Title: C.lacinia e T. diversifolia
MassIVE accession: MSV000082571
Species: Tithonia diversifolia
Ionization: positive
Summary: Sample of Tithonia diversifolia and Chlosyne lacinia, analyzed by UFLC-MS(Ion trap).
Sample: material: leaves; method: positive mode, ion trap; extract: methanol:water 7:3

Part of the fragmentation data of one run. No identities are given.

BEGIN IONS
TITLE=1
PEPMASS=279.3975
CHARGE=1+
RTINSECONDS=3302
261.1676 44
237.9289 24
223.1656 41
222.9341 27
219.1236 999
215.2106 33
205.1498 667
201.1400 117
181.1483 53
149.1040 912
END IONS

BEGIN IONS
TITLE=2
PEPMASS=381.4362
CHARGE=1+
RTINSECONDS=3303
293.2245 265
279.1478 173
275.1920 342
261.1935 793
247.2154 149
243.1547 999
241.1794 62
233.2138 109
225.1779 444
219.1942 117
215.1791 725
201.1472 306
199.2172 189
197.1619 274
193.1536 109
187.0939 140
184.2082 123
181.1725 343
179.2185 70
173.1491 128
171.1814 98
169.1364 116
165.1369 135
163.1746 231
161.1322 114
157.1727 75
149.1928 114
145.1661 97
END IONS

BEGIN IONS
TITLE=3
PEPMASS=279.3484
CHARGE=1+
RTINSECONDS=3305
260.9921 21
255.9922 20
223.2092 33
219.1331 999
205.1435 281
201.0972 133
173.2108 31
171.0233 28
159.1479 22
149.1260 707
END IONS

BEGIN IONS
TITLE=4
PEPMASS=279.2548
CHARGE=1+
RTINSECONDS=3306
260.3047 35
251.1481 29
243.2564 67
223.1428 108
219.1371 999
205.1317 485
201.1657 227
191.0636 56
177.2108 23
167.1210 56
149.1510 721
END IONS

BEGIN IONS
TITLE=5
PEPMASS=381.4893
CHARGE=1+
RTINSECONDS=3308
363.2368 46
293.1865 139
279.2880 92
275.2077 490
261.1866 627
257.2133 98
247.1829 162
243.1945 999
233.2158 47
229.2300 85
225.1835 253
221.1793 39
215.1804 634
205.2037 282
201.1554 103
199.2106 203
197.1880 462
191.1908 80
187.2391 169
185.1482 39
184.1680 48
181.1617 354
165.0375 73
163.1740 55
161.2016 174
159.1908 99
155.1566 34
145.0540 60
END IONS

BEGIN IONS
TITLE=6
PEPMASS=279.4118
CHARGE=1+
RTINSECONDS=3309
261.1445 94
243.2224 72
233.1796 56
219.1231 884
205.1452 536
201.0967 286
199.2107 40
167.1792 44
149.1221 999
END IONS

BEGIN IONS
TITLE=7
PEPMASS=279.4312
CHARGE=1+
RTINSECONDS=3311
255.9919 26
251.2732 45
235.1797 28
222.9975 27
219.0874 797
206.1792 30
205.1423 328
201.1689 149
187.1517 64
167.0753 41
149.0975 999
END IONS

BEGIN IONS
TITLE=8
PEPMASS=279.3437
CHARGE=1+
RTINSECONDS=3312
261.2603 45
255.9608 77
237.8362 57
223.1166 22
220.2101 22
219.1500 999
205.1080 274
201.1094 123
191.2064 72
167.1903 30
149.1025 841
END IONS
